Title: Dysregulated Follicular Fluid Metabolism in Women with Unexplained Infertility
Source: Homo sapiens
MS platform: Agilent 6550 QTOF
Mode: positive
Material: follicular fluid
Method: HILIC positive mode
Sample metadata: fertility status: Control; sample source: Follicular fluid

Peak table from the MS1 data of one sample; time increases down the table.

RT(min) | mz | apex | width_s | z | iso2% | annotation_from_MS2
0.96 | 494.5628 | 1.1e6 | 8 | 1 | - |
0.96 | 466.5315 | 3.8e5 | 8 | - | - |
0.96 | 898.7793 | 3.4e5 | 8 | 1 | - |
0.96 | 896.7640 | 2.5e5 | 8 | 1 | - |
0.96 | 369.3487 | 1.5e5 | 8 | - | - |
0.96 | 721.5012 | 1.1e5 | 13 | 1 | 12 |
0.96 | 368.4219 | 7.6e4 | 13 | 1 | - |
0.96 | 304.2973 | 2.7e4 | 13 | - | - |
0.96 | 820.7299 | 1.0e4 | 13 | - | - |
1.00 | 663.4493 | 2.6e6 | 8 | 1 | 10 |
1.00 | 872.7649 | 8.3e5 | 11 | 1 | - |
1.00 | 522.5937 | 7.8e5 | 8 | 1 | - |
1.00 | 637.3016 | 7.3e5 | 7 | 1 | 7 |
1.00 | 874.7795 | 7.1e5 | 11 | 1 | - | C55H100O6 [M+NH4]+
1.00 | 607.3866 | 1.9e5 | 11 | 1 | - | C38H56O4P+
1.00 | 900.7935 | 1.8e5 | 11 | - | - |
1.00 | 531.4043 | 1.4e5 | 11 | - | - |
1.00 | 463.4446 | 1.1e5 | 7 | 1 | - |
1.00 | 430.2407 | 9.1e4 | 7 | - | - |
1.00 | 575.4982 | 8.6e4 | 7 | 1 | - |
1.00 | 533.5233 | 8.4e4 | 7 | 1 | - |
1.00 | 848.7626 | 8.0e4 | 11 | 1 | - |
1.00 | 601.5135 | 6.0e4 | 19 | 1 | - |
1.00 | 680.4745 | 5.6e4 | 8 | 1 | - |
1.00 | 902.8064 | 5.2e4 | 16 | 1 | - |
1.00 | 577.5133 | 5.0e4 | 13 | 1 | 8 |
1.00 | 504.5094 | 4.0e4 | 7 | - | - |
1.00 | 551.3236 | 3.8e4 | 7 | - | - |
1.00 | 655.3295 | 3.6e4 | 7 | - | - |
1.00 | 438.4994 | 3.5e4 | 8 | - | - |
1.00 | 550.5870 | 3.4e4 | 7 | 1 | - |
1.00 | 530.4267 | 3.3e4 | 7 | - | - |
1.00 | 379.3512 | 3.2e4 | 7 | - | - |
1.00 | 407.3813 | 2.5e4 | 7 | - | - |
1.00 | 326.3386 | 2.4e4 | 7 | - | - |
1.00 | 532.5402 | 2.3e4 | 7 | - | - |
1.00 | 581.2374 | 2.2e4 | 7 | - | - |
1.00 | 603.5277 | 2.0e4 | 15 | 1 | - |
1.00 | 561.5527 | 1.9e4 | 10 | - | - |
1.00 | 495.2617 | 1.7e4 | 11 | - | - |
1.00 | 430.3759 | 1.4e4 | 7 | - | - |
1.00 | 855.7355 | 1.3e4 | 7 | 1 | - |
1.00 | 425.3724 | 1.2e4 | 7 | - | - |
1.00 | 551.4973 | 9.5e3 | 16 | 1 | - |
1.05 | 752.5101 | 2.4e5 | 10 | 1 | - |
1.05 | 708.4845 | 2.0e5 | 13 | 1 | - |
1.05 | 796.5352 | 7.7e4 | 10 | - | - |
1.05 | 840.5606 | 4.0e4 | 8 | 1 | - |
1.05 | 410.2168 | 3.3e4 | 8 | 1 | 29 |
1.05 | 614.4444 | 3.2e4 | 10 | 1 | - |
1.05 | 841.7792 | 3.1e4 | 10 | - | - |
1.05 | 658.4701 | 2.6e4 | 10 | 1 | - |
1.05 | 678.4714 | 2.3e4 | 10 | - | - |
1.05 | 634.4453 | 2.2e4 | 10 | - | - |
1.05 | 227.1984 | 2.0e4 | 13 | - | - |
1.05 | 884.5855 | 1.9e4 | 8 | - | - |
1.05 | 702.4957 | 1.8e4 | 8 | - | - |
1.05 | 512.4101 | 1.0e4 | 18 | - | - |
1.08 | 376.2594 | 1.2e7 | 10 | 1 | 5 |
1.08 | 609.2766 | 2.8e6 | 10 | 1 | 7 | Reserpine, C33H40N2O9 [M+H]+
1.08 | 393.2834 | 1.9e6 | 10 | 1 | 3 |
1.08 | 398.2388 | 4.8e5 | 10 | 1 | - |
1.08 | 434.3097 | 4.2e5 | 10 | 1 | - |
1.08 | 620.4323 | 2.7e5 | 10 | 1 | 6 |
1.08 | 576.4064 | 2.5e5 | 10 | 1 | - |
1.08 | 315.2295 | 2.3e5 | 10 | - | - |
1.08 | 751.5062 | 1.7e5 | 10 | - | - |
1.08 | 191.1778 | 1.5e5 | 10 | 1 | - |
1.08 | 773.4880 | 1.5e5 | 10 | - | - |
1.08 | 292.1996 | 1.2e5 | 10 | - | - |
1.08 | 238.0973 | 1.2e5 | 10 | - | - | C13H16ClNO [M+H]+
1.08 | 984.5250 | 1.1e5 | 8 | 1 | - |
1.08 | 135.1155 | 1.0e5 | 10 | - | - | C10H15+
1.08 | 599.3851 | 9.7e4 | 10 | - | - |
1.08 | 869.8111 | 7.9e4 | 10 | 1 | - |
1.08 | 488.3537 | 6.9e4 | 10 | - | - |
1.08 | 897.8417 | 6.5e4 | 10 | - | - |
1.08 | 414.2122 | 4.9e4 | 10 | - | - |
1.08 | 209.1881 | 4.1e4 | 8 | - | - |
1.08 | 341.2655 | 3.9e4 | 8 | - | - |
1.08 | 240.0942 | 3.7e4 | 8 | - | - |
1.08 | 151.0949 | 3.6e4 | 8 | - | - |
1.08 | 286.1409 | 3.2e4 | 8 | - | - |
1.08 | 332.2764 | 2.6e4 | 8 | - | - |
1.08 | 444.3263 | 2.3e4 | 10 | - | - |
1.08 | 381.2578 | 2.0e4 | 8 | - | - |
1.08 | 489.3633 | 2.0e4 | 8 | - | - |
1.08 | 449.3444 | 1.9e4 | 10 | - | - |
1.08 | 297.2389 | 1.8e4 | 8 | - | - |
1.08 | 590.4194 | 1.7e4 | 10 | - | - |
1.08 | 121.0997 | 1.6e4 | 10 | - | - |
1.08 | 128.0607 | 1.5e4 | 10 | - | - |
1.08 | 253.2135 | 1.4e4 | 8 | - | - |
1.08 | 392.2508 | 1.3e4 | 10 | - | - |
1.08 | 579.2644 | 1.2e4 | 8 | - | - |
1.08 | 546.3914 | 1.0e4 | 10 | - | - |
1.13 | 415.2089 | 7.7e5 | 12 | 1 | - |
1.13 | 316.2108 | 3.5e5 | 8 | 1 | - |
1.13 | 274.2719 | 2.5e5 | 7 | - | - |
1.13 | 119.0844 | 2.0e5 | 10 | - | - |
1.13 | 105.0687 | 1.3e5 | 10 | - | - |
1.13 | 473.2606 | 7.4e4 | 15 | - | - |
1.13 | 432.2343 | 6.8e4 | 15 | - | - |
1.13 | 331.2239 | 4.6e4 | 8 | - | - |
1.13 | 115.0529 | 3.3e4 | 12 | - | - |
1.13 | 360.2350 | 2.3e4 | 13 | - | - |
1.13 | 416.2809 | 2.3e4 | 10 | - | - |
1.13 | 430.2968 | 1.8e4 | 10 | - | - |
1.13 | 386.2710 | 1.6e4 | 10 | - | - |
1.13 | 402.2662 | 1.1e4 | 7 | - | - |
1.13 | 123.0788 | 9.8e3 | 10 | - | - |
1.17 | 476.3023 | 2.0e4 | 25 | - | - |
1.17 | 432.2755 | 1.8e4 | 25 | - | - |
1.17 | 388.2511 | 1.2e4 | 31 | - | - |
1.21 | 782.5640 | 2.6e6 | 12 | 1 | - |
1.21 | 784.5785 | 1.6e6 | 15 | 1 | - |
1.21 | 812.6092 | 5.5e5 | 18 | 1 | 16 |
1.21 | 768.5841 | 2.9e5 | 12 | 1 | - |
1.21 | 796.6128 | 1.7e5 | 22 | 1 | 15 |
1.21 | 770.5969 | 9.8e4 | 15 | 1 | 46 |
1.21 | 790.5686 | 2.7e4 | 29 | - | - |
1.26 | 758.5645 | 5.0e6 | 15 | 1 | - |
1.26 | 786.5953 | 2.4e6 | 15 | 1 | 18 |
1.26 | 760.5780 | 1.7e6 | 15 | 1 | 10 |
1.26 | 734.5635 | 1.4e5 | 15 | 1 | 8 |
1.26 | 742.5683 | 1.3e5 | 15 | 1 | - |
1.26 | 744.5827 | 1.1e5 | 15 | 1 | - |
1.26 | 746.5975 | 5.4e4 | 18 | 1 | 13 |
1.26 | 756.5472 | 5.0e4 | 15 | 1 | - |
1.26 | 732.5466 | 3.4e4 | 15 | 1 | - |
1.26 | 718.5685 | 1.8e4 | 15 | 1 | - | PC O-32:1, C40H80NO7P [M+H]+
1.26 | 720.5820 | 1.8e4 | 18 | 1 | - | PC O-32:0, C40H82NO7P [M+H]+
1.26 | 774.5963 | 1.4e4 | 12 | 1 | - |
1.26 | 730.5316 | 1.4e4 | 15 | - | - | PC 32:2, C40H76NO8P [M+H]+
1.26 | 706.5310 | 1.1e4 | 15 | 1 | - |
1.26 | 816.6170 | 1.0e4 | 15 | - | - |
1.26 | 185.0746 | 9.7e3 | 36 | - | - |
1.34 | 780.5461 | 1.6e5 | 13 | 1 | - | C42H80NNaO8P+
1.34 | 804.5445 | 6.7e4 | 16 | 1 | - |
1.34 | 796.5218 | 2.6e4 | 13 | 1 | - |
1.34 | 227.1734 | 1.9e4 | 18 | 1 | - |
1.34 | 828.5434 | 1.9e4 | 16 | 1 | - |
1.34 | 398.2375 | 1.9e4 | 13 | 1 | - |
1.34 | 362.2379 | 1.8e4 | 13 | - | - |
1.34 | 824.5482 | 1.3e4 | 16 | 1 | - |
1.34 | 820.5172 | 1.1e4 | 18 | 1 | - |
1.34 | 185.1281 | 1.0e4 | 16 | - | - |
1.37 | 340.2565 | 9.6e4 | 19 | 1 | - |
1.37 | 876.7924 | 8.6e4 | 18 | 1 | 16 |
1.37 | 453.3396 | 7.9e4 | 37 | 1 | 5 | C24H45N4O4+
1.37 | 902.8070 | 2.3e4 | 15 | 1 | - |
1.37 | 369.3478 | 1.5e4 | 37 | - | - |
1.37 | 850.7757 | 1.5e4 | 19 | 1 | 20 |
1.42 | 184.0716 | 1.8e5 | 33 | - | - |
1.42 | 807.6254 | 6.4e4 | 26 | - | - |
1.42 | 805.6120 | 1.5e4 | 24 | - | - |
1.47 | 811.6627 | 7.0e5 | 35 | 1 | - | SM 42:3;O2, C47H91N2O6P [M+H]+
1.47 | 785.6469 | 4.1e5 | 35 | - | - |
1.47 | 809.6456 | 1.7e5 | 26 | - | - |
1.47 | 757.6153 | 9.4e4 | 32 | - | - |
1.47 | 727.5649 | 2.2e4 | 35 | 1 | - |
1.47 | 833.6420 | 2.2e4 | 39 | - | - |
1.47 | 781.6111 | 2.2e4 | 30 | - | - |
1.47 | 750.5357 | 1.4e4 | 30 | - | - |
1.47 | 755.5971 | 1.4e4 | 30 | 1 | - |
1.51 | 703.5701 | 1.7e6 | 39 | 1 | 12 |
1.51 | 813.6786 | 7.6e5 | 39 | 1 | - | SM 42:2;O2, C47H93N2O6P [M+H]+
1.51 | 787.6603 | 3.2e5 | 48 | 1 | 11 |
1.51 | 701.5542 | 2.8e5 | 37 | 1 | - | SM 34:2;O2, C39H77N2O6P [M+H]+
1.51 | 731.6005 | 2.8e5 | 37 | 1 | 13 | SM 36:1;O2, C41H83N2O6P [M+H]+
1.51 | 729.5848 | 1.8e5 | 30 | 1 | - | SM 36:2;O2, C41H81N2O6P [M+H]+
1.51 | 799.6616 | 8.7e4 | 39 | 1 | - | SM 41:2;O2, C46H91N2O6P [M+H]+
1.51 | 246.2040 | 7.4e4 | 19 | 1 | - |
1.51 | 835.6555 | 3.1e4 | 39 | 1 | - |
1.51 | 773.6431 | 2.7e4 | 37 | 1 | 14 | SM 39:1;O2, C44H89N2O6P [M+H]+
1.51 | 717.5831 | 1.9e4 | 39 | - | - |
1.51 | 426.3534 | 1.8e4 | 33 | 1 | - |
1.51 | 752.5520 | 1.5e4 | 39 | - | - |
1.51 | 540.4222 | 1.5e4 | 18 | 1 | - |
1.51 | 753.5759 | 1.4e4 | 42 | 1 | - |
1.51 | 568.4510 | 1.3e4 | 12 | 1 | 26 |
1.51 | 837.6698 | 1.1e4 | 42 | - | - |
1.51 | 724.5250 | 1.1e4 | 39 | - | - |
1.51 | 748.5211 | 1.0e4 | 32 | 1 | - |
1.57 | 725.5501 | 5.8e4 | 39 | 1 | - |
1.62 | 424.3385 | 2.2e4 | 37 | 1 | - |
1.66 | 202.1787 | 1.1e6 | 22 | 1 | 1 |
1.66 | 102.0899 | 2.1e4 | 22 | - | - |
1.66 | 400.3380 | 1.3e4 | 41 | 1 | - |
1.66 | 441.3278 | 1.1e4 | 31 | 1 | - |
1.72 | 815.6909 | 1.8e5 | 46 | 1 | - |
1.72 | 675.5378 | 8.7e4 | 41 | 1 | 11 |
1.72 | 801.6761 | 5.6e4 | 46 | 1 | 12 |
1.72 | 689.5527 | 3.4e4 | 41 | 1 | - |
1.72 | 741.5231 | 1.6e4 | 37 | - | - |
1.72 | 673.5210 | 1.0e4 | 43 | 1 | - |
1.76 | 398.3221 | 1.1e4 | 38 | - | - |
1.84 | 396.3068 | 1.0e4 | 34 | - | - |
1.88 | 104.1059 | 4.9e5 | 19 | 1 | - |
1.88 | 370.2918 | 4.0e4 | 29 | 1 | - |
